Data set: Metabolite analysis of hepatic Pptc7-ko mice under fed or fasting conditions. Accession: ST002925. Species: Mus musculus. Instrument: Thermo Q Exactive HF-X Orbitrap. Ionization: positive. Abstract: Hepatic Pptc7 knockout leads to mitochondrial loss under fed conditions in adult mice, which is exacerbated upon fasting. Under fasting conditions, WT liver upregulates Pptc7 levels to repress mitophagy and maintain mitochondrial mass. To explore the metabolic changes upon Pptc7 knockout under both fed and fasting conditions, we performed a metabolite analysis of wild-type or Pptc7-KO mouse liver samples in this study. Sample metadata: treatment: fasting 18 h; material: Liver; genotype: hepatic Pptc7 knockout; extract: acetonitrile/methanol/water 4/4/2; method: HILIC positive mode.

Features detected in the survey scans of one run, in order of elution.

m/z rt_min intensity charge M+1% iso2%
87.092 7.20 3.2e5 - - -
158.117 7.21 2.2e6 - - -
332.096 7.21 1.7e6 1 21 -
706.536 7.21 1.5e6 1 39 -
559.150 7.21 7.0e5 - - -
112.087 7.21 5.7e5 - - -
148.042 7.21 3.8e5 - - -
166.134 7.21 3.6e5 - - -
99.081 7.21 3.5e5 - - -
360.201 7.21 3.4e5 - - -
95.061 7.21 3.0e5 - - -
111.092 7.22 1.7e6 - - -
143.118 7.22 1.2e6 - - -
130.086 7.22 7.8e5 - - -
415.210 7.22 6.8e5 - - -
230.186 7.22 5.2e5 - - -
101.108 7.22 3.5e5 - - -
130.061 7.22 3.0e5 - - -
139.131 7.22 2.8e5 - - -
865.527 7.23 3.0e6 1 55 28
186.185 7.23 2.7e6 1 10 -
158.154 7.23 2.3e6 - - -
288.253 7.23 9.5e5 1 17 -
131.081 7.23 8.6e5 - - -
262.191 7.23 8.3e5 - - -
701.409 7.23 7.6e5 1 44 -
482.324 7.23 5.7e5 - - -
176.128 7.23 5.6e5 - - -
793.053 7.23 5.6e5 1 79 -
795.066 7.23 4.5e5 1 63 -
212.118 7.23 4.3e5 - - -
162.149 7.23 4.0e5 - - -
231.251 7.23 3.8e5 - - -
97.076 7.23 3.8e5 - - -
218.211 7.23 3.6e5 - - -
146.154 7.23 3.5e5 - - -
203.183 7.23 3.5e5 - - -
346.331 7.23 3.3e5 - - -
165.113 7.23 3.2e5 - - -
227.175 7.23 2.9e5 - - -
85.076 7.23 2.9e5 - - -
530.277 7.23 2.8e5 - - -
102.092 7.24 3.4e6 - - -
124.087 7.24 2.9e6 - - -
274.274 7.24 2.0e6 - - -
889.526 7.24 8.5e5 1 56 -
155.118 7.24 5.4e5 - - -
881.501 7.24 5.3e5 1 55 -
302.305 7.24 5.0e5 - - -
893.557 7.24 4.7e5 1 73 -
914.532 7.24 4.4e5 - - -
825.559 7.24 3.6e5 - - -
950.504 7.24 3.5e5 - - -
87.100 7.24 3.3e5 - - -
274.183 7.24 3.2e5 - - -
257.222 7.24 3.2e5 - - -
376.047 7.24 3.2e5 - - -
288.206 7.24 3.0e5 - - -
210.160 7.24 2.9e5 - - -
100.076 7.24 2.8e5 - - -
442.335 7.24 2.8e5 - - -
330.336 7.24 2.8e5 - - -
74.097 7.25 1.3e6 - - -
313.284 7.25 5.6e5 - - -
221.169 7.25 4.6e5 - - -
154.097 7.25 4.3e5 - - -
170.092 7.25 2.8e5 - - -
120.081 7.26 3.5e6 - - -
194.138 7.26 2.8e6 - - -
165.138 7.26 1.8e6 1 11 -
132.102 7.26 1.2e6 - - -
148.112 7.26 6.5e5 - - -
110.097 7.26 4.6e5 - - -
192.944 7.26 3.6e5 - - -
107.967 7.27 1.5e6 - - -
148.993 7.27 1.4e6 - - -
137.107 7.27 7.4e5 - - -
180.149 7.27 5.5e5 - - -
151.123 7.27 5.2e5 - - -
197.165 7.27 4.9e5 - - -
230.150 7.27 4.8e5 - - -
306.263 7.27 4.2e5 - - -
184.133 7.27 4.2e5 - - -
455.392 7.27 3.7e5 - - -
115.087 7.28 8.6e5 - - -
290.269 7.28 3.9e5 - - -
163.123 7.28 3.3e5 - - -
139.123 7.28 3.0e5 - - -
111.092 7.29 1.9e6 - - -
685.435 7.29 1.5e6 1 52 -
441.331 7.29 1.0e6 - - -
253.238 7.29 6.5e5 - - -
398.241 7.29 5.4e5 - - -
450.358 7.29 5.4e5 1 33 -
437.193 7.29 4.5e5 - - -
526.292 7.29 4.3e5 1 31 -
891.543 7.29 4.1e5 - - -
246.242 7.29 3.4e5 - - -
184.144 7.29 3.1e5 - - -
463.327 7.29 3.0e5 - - -
